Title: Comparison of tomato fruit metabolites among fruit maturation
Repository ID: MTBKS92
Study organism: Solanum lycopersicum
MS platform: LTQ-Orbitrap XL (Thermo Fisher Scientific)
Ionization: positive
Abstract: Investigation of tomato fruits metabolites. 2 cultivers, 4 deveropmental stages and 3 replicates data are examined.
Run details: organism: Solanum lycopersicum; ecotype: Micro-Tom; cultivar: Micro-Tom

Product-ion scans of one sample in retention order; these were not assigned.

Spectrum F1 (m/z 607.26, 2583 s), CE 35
606.94 <100%>

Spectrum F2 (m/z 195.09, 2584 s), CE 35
138.94 <100%>

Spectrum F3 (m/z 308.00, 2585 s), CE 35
140.82 <14%> 194.91 <15%> 234.88 <18%> 281.85 <13%> 287.77 <11%> 290.02 <33%> 290.73 <100%>

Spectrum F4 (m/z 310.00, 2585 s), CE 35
180.95 <5%> 235.96 <28%> 253.82 <8%> 264.98 <12%> 291.84 <100%> 292.70 <37%>

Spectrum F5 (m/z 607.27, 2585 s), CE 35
606.84 <100%>

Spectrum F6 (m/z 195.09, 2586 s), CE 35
152.83 <100%> 176.81 <66%>

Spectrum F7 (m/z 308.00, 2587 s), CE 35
266.73 <17%> 267.85 <27%> 271.97 <31%> 280.73 <14%> 289.68 <100%>

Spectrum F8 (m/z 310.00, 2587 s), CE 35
133.88 <9%> 263.96 <9%> 274.00 <17%> 291.33 <86%> 292.29 <100%> 297.67 <18%> 300.24 <24%>

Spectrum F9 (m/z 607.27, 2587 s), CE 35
606.91 <100%>

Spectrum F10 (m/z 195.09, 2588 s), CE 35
194.62 <100%>

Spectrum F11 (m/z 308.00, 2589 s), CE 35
100.90 <29%> 265.33 <93%> 271.93 <16%> 272.73 <28%> 279.94 <72%> 289.84 <100%> 290.74 <22%>

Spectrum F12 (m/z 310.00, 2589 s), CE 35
220.75 <24%> 246.93 <57%> 250.14 <58%> 263.92 <15%> 264.94 <10%> 291.83 <100%> 292.81 <51%> 301.10 <11%>

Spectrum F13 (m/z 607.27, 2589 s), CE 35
606.88 <100%>

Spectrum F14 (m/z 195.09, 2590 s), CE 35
194.56 <100%>

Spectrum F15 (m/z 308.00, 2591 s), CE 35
145.90 <69%> 234.77 <18%> 272.31 <41%> 275.72 <19%> 280.07 <22%> 287.96 <10%> 290.75 <100%>

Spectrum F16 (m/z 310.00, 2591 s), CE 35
273.80 <15%> 282.99 <14%> 290.10 <9%> 291.86 <100%> 292.71 <20%>

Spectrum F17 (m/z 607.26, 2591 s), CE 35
606.95 <100%>

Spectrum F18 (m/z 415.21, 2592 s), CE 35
276.75 <1%> 294.66 <2%> 396.76 <1%> 397.85 <1%> 414.83 <100%>

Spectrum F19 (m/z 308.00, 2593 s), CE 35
266.84 <8%> 271.81 <12%> 287.18 <51%> 290.77 <100%>

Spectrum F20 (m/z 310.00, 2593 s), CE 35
255.72 <20%> 263.79 <13%> 291.88 <100%> 292.81 <32%>

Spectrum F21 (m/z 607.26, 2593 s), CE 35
606.94 <100%>

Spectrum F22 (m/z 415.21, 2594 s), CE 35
118.63 <1%> 294.67 <3%> 396.87 <1%> 397.92 <1%> 411.32 <1%> 414.88 <100%>

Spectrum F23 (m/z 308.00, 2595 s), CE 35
279.80 <19%> 280.85 <12%> 287.20 <18%> 289.78 <100%>

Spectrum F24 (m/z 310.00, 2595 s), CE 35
238.78 <32%> 252.00 <20%> 281.76 <78%> 282.82 <28%> 289.17 <4%> 289.88 <7%> 291.82 <100%> 292.78 <69%> 295.90 <22%>

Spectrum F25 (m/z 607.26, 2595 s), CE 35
606.89 <100%>

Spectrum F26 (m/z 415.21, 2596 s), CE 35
118.64 <1%> 294.78 <1%> 396.71 <2%> 397.81 <1%> 414.81 <100%>

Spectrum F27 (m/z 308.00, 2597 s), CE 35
189.82 <14%> 264.95 <35%> 280.76 <31%> 290.84 <100%> 295.90 <34%>

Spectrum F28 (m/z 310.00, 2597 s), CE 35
114.86 <20%> 251.93 <6%> 267.33 <34%> 281.18 <24%> 281.97 <4%> 289.13 <86%> 292.13 <100%> 292.89 <58%>

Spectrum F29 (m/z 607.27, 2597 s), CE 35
606.94 <100%>

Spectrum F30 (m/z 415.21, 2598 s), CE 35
294.70 <100%> 396.84 <85%> 397.82 <52%>

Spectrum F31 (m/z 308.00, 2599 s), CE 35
176.04 <8%> 230.99 <13%> 247.75 <4%> 249.75 <9%> 265.98 <14%> 276.00 <5%> 276.74 <11%> 279.74 <45%> 288.86 <21%> 289.75 <100%>

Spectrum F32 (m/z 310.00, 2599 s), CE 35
237.84 <9%> 238.90 <4%> 268.73 <53%> 273.80 <12%> 291.90 <100%> 292.83 <64%> 300.68 <22%> 307.29 <22%>

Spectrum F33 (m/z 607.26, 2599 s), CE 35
606.87 <100%>

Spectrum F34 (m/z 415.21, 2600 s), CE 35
118.70 <2%> 276.72 <1%> 294.68 <2%> 396.79 <1%> 397.69 <1%> 414.84 <100%>

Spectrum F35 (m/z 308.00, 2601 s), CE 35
262.91 <8%> 265.74 <100%> 279.82 <59%> 282.08 <11%> 289.01 <23%> 290.69 <97%>

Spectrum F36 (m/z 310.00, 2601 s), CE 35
197.01 <4%> 248.93 <8%> 250.04 <6%> 268.75 <34%> 282.78 <4%> 286.97 <4%> 288.79 <22%> 292.29 <100%> 293.12 <31%> 300.74 <13%>

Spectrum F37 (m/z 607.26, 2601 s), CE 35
606.91 <100%>

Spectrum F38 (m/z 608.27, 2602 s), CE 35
608.76 <100%>

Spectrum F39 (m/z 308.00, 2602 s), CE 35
233.75 <30%> 266.71 <17%> 272.78 <21%> 279.18 <10%> 280.11 <38%> 287.79 <37%> 290.74 <100%>

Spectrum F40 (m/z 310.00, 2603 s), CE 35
151.83 <19%> 264.73 <15%> 266.83 <29%> 273.09 <10%> 288.77 <37%> 292.20 <100%> 293.00 <75%>

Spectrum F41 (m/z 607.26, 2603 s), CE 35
606.86 <100%>

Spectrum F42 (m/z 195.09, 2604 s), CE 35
152.94 <100%>

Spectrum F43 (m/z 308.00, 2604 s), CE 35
160.86 <32%> 261.78 <23%> 271.72 <79%> 279.80 <87%> 287.77 <100%>

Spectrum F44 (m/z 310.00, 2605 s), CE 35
241.81 <8%> 249.77 <17%> 251.81 <21%> 281.88 <7%> 283.85 <8%> 289.86 <13%> 291.68 <100%> 292.70 <41%>

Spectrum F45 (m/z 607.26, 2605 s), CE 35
606.92 <100%>

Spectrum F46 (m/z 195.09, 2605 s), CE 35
147.97 <100%> 177.22 <25%>

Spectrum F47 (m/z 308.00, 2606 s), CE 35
114.95 <33%> 219.79 <100%> 234.77 <74%> 248.88 <84%> 287.05 <78%> 288.93 <88%>

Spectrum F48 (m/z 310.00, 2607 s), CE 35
113.86 <10%> 224.77 <7%> 239.92 <27%> 251.98 <10%> 282.88 <25%> 283.84 <17%> 291.75 <100%>

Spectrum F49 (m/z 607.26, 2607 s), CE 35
606.92 <100%>

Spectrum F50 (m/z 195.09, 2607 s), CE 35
177.06 <100%>

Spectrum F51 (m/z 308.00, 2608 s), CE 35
153.94 <10%> 239.75 <24%> 265.70 <38%> 272.21 <72%> 280.85 <13%> 289.74 <100%> 291.18 <3%>

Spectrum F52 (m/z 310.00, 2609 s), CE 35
249.75 <14%> 252.02 <9%> 263.80 <15%> 268.29 <22%> 274.71 <10%> 291.71 <62%> 292.88 <100%>

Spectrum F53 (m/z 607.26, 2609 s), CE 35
606.93 <100%>

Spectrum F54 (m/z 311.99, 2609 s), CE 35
237.89 <14%> 265.80 <19%> 270.82 <39%> 276.70 <5%> 292.84 <14%> 293.68 <22%> 294.77 <100%> 303.29 <21%>

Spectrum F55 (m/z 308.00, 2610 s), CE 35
168.83 <21%> 247.78 <16%> 248.77 <27%> 289.68 <100%> 294.93 <14%>

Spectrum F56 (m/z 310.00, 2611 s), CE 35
168.97 <6%> 252.01 <13%> 263.71 <7%> 265.88 <6%> 267.72 <29%> 268.80 <16%> 272.74 <11%> 274.80 <9%> 291.75 <100%> 292.95 <19%>

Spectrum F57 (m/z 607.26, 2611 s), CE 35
606.89 <100%>

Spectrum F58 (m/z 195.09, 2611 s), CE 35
193.23 <100%>

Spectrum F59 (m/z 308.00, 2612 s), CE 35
144.81 <11%> 244.81 <13%> 272.11 <38%> 272.77 <4%> 289.78 <100%> 291.00 <56%>

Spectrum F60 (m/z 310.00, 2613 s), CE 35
171.85 <1%> 180.88 <1%> 243.22 <1%> 245.90 <1%> 263.87 <1%> 268.76 <1%> 281.85 <1%> 288.91 <1%> 291.78 <1%> 292.86 <1%> 309.60 <100%>

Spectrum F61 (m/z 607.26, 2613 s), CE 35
606.92 <100%>

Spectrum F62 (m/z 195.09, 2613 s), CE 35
194.62 <100%>

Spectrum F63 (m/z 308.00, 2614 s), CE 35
265.31 <38%> 271.97 <43%> 279.79 <46%> 287.13 <10%> 288.75 <40%> 289.74 <100%>

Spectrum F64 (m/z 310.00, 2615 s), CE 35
124.92 <14%> 233.85 <16%> 267.73 <17%> 282.70 <22%> 289.87 <61%> 291.85 <100%> 307.75 <39%>

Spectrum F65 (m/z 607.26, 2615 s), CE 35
606.95 <100%>

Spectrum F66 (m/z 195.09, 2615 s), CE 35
194.65 <100%>

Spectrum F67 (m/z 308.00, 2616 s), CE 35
262.73 <28%> 265.79 <13%> 272.16 <49%> 273.01 <7%> 280.76 <26%> 284.13 <33%> 287.72 <100%> 289.89 <44%> 290.69 <7%>

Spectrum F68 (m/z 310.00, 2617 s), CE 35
181.93 <33%> 251.80 <18%> 263.84 <14%> 268.71 <26%> 288.94 <100%> 290.00 <34%> 293.27 <12%>

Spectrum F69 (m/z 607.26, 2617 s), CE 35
606.92 <100%>

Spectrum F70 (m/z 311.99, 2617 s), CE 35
125.85 <1%> 128.15 <1%> 236.03 <1%> 251.93 <1%> 252.89 <1%> 265.97 <1%> 266.81 <1%> 293.76 <1%> 294.77 <1%> 311.60 <100%>

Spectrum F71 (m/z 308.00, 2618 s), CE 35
145.84 <100%>

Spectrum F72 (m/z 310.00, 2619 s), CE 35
123.97 <8%> 137.83 <25%> 151.81 <14%> 249.80 <23%> 250.89 <25%> 251.73 <50%> 263.81 <26%> 264.80 <19%> 267.72 <100%> 268.79 <66%> 278.99 <29%> 282.70 <65%> 291.09 <11%> 292.00 <55%> 292.71 <82%>

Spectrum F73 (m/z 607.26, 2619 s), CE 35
606.91 <100%>

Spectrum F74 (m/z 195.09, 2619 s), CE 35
194.62 <100%>
